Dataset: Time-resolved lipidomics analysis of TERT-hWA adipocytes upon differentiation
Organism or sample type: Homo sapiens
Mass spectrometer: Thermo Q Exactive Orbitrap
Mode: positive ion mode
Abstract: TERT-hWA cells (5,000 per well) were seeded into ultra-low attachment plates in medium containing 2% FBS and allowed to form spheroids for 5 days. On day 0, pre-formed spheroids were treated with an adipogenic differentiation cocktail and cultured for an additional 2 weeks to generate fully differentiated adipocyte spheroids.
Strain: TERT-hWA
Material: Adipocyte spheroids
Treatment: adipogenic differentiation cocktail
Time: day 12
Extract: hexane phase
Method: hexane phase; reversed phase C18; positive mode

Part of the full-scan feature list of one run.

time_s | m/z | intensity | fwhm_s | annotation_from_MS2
948 | 846.2939 | 5.5e5 | 16 |
954 | 838.7506 | 5.7e6 | 16 |
954 | 843.7057 | 5.5e6 | 16 |
954 | 859.6798 | 9.3e5 | 16 |
956 | 888.7656 | 5.8e5 | 88 |
956 | 812.7343 | 5.0e5 | 16 |
959 | 790.6923 | 1.5e6 | 24 |
959 | 783.5916 | 1.3e6 | 21 |
962 | 762.6613 | 8.6e6 | 24 | TG 44:3, C47H84O6 [M+NH4]+
962 | 767.6166 | 4.5e6 | 24 |
964 | 980.2789 | 6.5e5 | 13 |
967 | 862.7503 | 2.7e6 | 43 |
967 | 836.7346 | 2.2e6 | 21 |
967 | 867.7056 | 2.2e6 | 67 |
967 | 841.6901 | 1.8e6 | 37 |
970 | 710.6303 | 2.7e7 | 21 | TG 40:1, C43H80O6 [M+NH4]+
970 | 715.5853 | 1.1e7 | 21 | C43H80O6 [M+Na]+
970 | 738.6589 | 5.3e6 | 24 |
970 | 731.5592 | 2.6e6 | 21 |
975 | 788.6768 | 1.5e6 | 27 | TG 46:4, C49H86O6 [M+NH4]+
980 | 736.6457 | 2.0e7 | 13 |
980 | 741.6008 | 8.6e6 | 16 |
980 | 764.6755 | 3.6e6 | 16 |
980 | 757.5749 | 2.3e6 | 16 |
983 | 793.6325 | 7.5e5 | 29 | C49H86O6 [M+Na]+
983 | 814.6933 | 6.4e5 | 29 | TG 48:5, C51H88O6 [M+NH4]+
988 | 684.6148 | 4.3e6 | 16 | TG 38:0, C41H78O6 [M+NH4]+
988 | 689.5702 | 2.0e6 | 16 | C41H78O6 [M+Na]+
988 | 864.7093 | 5.5e5 | 16 |
991 | 705.5444 | 4.8e5 | 16 |
999 | 301.1413 | 9.7e5 | 188 |
1002 | 724.6464 | 3.6e6 | 13 | TG 41:1, C44H82O6 [M+NH4]+
1002 | 729.6016 | 2.3e6 | 13 |
1002 | 752.6776 | 6.1e5 | 16 |
1002 | 745.5756 | 6.1e5 | 13 |
1010 | 892.7961 | 1.4e6 | 59 |
1010 | 897.7522 | 1.2e6 | 35 | C55H102NaO7+
1012 | 845.6641 | 6.4e5 | 13 |
1015 | 871.7358 | 2.8e6 | 19 |
1015 | 887.7095 | 4.5e5 | 16 |
1018 | 931.6216 | 3.5e6 | 11 |
1018 | 954.6973 | 3.3e6 | 13 |
1018 | 866.7803 | 3.3e6 | 19 |
1018 | 947.5955 | 1.7e6 | 11 |
1018 | 1054.2978 | 6.5e5 | 13 |
1018 | 750.6619 | 5.8e5 | 54 | C46H88NO6+
1020 | 926.6662 | 9.8e6 | 13 |
1020 | 894.8091 | 8.6e5 | 35 |
1023 | 795.6468 | 2.1e7 | 16 | C49H88O6 [M+Na]+
1023 | 811.6207 | 5.0e6 | 16 |
1023 | 804.7068 | 1.1e6 | 16 | TG 47:3, C50H90O6 [M+NH4]+
1023 | 838.7488 | 9.9e5 | 27 |
1023 | 790.6321 | 6.3e5 | 11 |
1023 | 832.7401 | 4.9e5 | 16 |
1026 | 790.6923 | 9.0e7 | 16 | TG 46:3, C49H88O6 [M+NH4]+
1026 | 818.7225 | 9.7e6 | 16 |
1026 | 840.7639 | 1.1e6 | 16 |
1026 | 874.7860 | 1.0e6 | 16 | C55H104NO6+
1026 | 863.6345 | 6.2e5 | 16 |
1026 | 845.7191 | 5.9e5 | 19 |
1026 | 860.7705 | 5.6e5 | 16 |
1026 | 519.4411 | 4.6e5 | 13 |
1028 | 864.7654 | 2.8e6 | 46 | C53H102NO7+
1028 | 890.7810 | 1.4e6 | 38 | C55H100O7 [M+NH4]+
1028 | 871.6785 | 7.1e5 | 16 |
1031 | 866.7231 | 2.5e6 | 16 | TG 52:7, C55H92O6 [M+NH4]+
1031 | 895.7367 | 7.6e5 | 73 |
1031 | 273.1674 | 6.0e5 | 417 |
1034 | 764.6769 | 4.3e7 | 27 |
1034 | 794.7129 | 8.3e5 | 33 |
1034 | 848.7691 | 5.3e5 | 30 | C53H102NO6+
1037 | 738.6614 | 1.6e7 | 16 | TG 42:1, C45H84O6 [M+NH4]+
1037 | 769.6320 | 1.2e7 | 30 | C47H86NaO6+
1037 | 743.6167 | 4.7e6 | 19 |
1037 | 785.6060 | 2.7e6 | 33 |
1037 | 759.5906 | 9.6e5 | 19 |
1039 | 816.7076 | 7.0e6 | 30 |
1039 | 840.7074 | 1.6e6 | 19 | C53H90O6 [M+NH4]+
1039 | 845.6633 | 6.4e5 | 16 |
1042 | 821.6632 | 2.6e6 | 35 | C51H90O6 [M+Na]+
1045 | 837.6388 | 6.5e5 | 35 |
1047 | 880.7179 | 1.4e6 | 13 |
1047 | 885.6707 | 5.0e5 | 11 |
1050 | 892.7396 | 4.3e6 | 13 | TG 54:8, C57H94O6 [M+NH4]+
1050 | 712.6458 | 3.1e6 | 16 | TG 40:0, C43H82O6 [M+NH4]+
1050 | 897.6949 | 1.9e6 | 13 |
1050 | 847.6793 | 1.6e6 | 43 |
1050 | 717.6011 | 1.1e6 | 16 | C43H82O6 [M+Na]+
1050 | 913.6690 | 7.0e5 | 13 |
1050 | 899.7666 | 4.8e5 | 19 |
1050 | 920.7700 | 4.5e5 | 13 |
1056 | 804.7084 | 2.1e6 | 16 | TG 47:3, C50H90O6 [M+NH4]+
1058 | 809.6639 | 9.5e5 | 19 |
1061 | 866.7242 | 2.5e6 | 19 | TG 52:7, C55H92O6 [M+NH4]+
1061 | 871.6796 | 1.5e6 | 19 |
1061 | 887.6527 | 6.3e5 | 16 |
1064 | 778.6930 | 1.9e6 | 19 | TG 45:2, C48H88O6 [M+NH4]+
1064 | 783.6484 | 1.0e6 | 19 | C48H88O6 [M+Na]+
1064 | 1128.3178 | 6.7e5 | 11 |
1069 | 752.6775 | 1.3e6 | 16 | TG 43:1, C46H86O6 [M+NH4]+
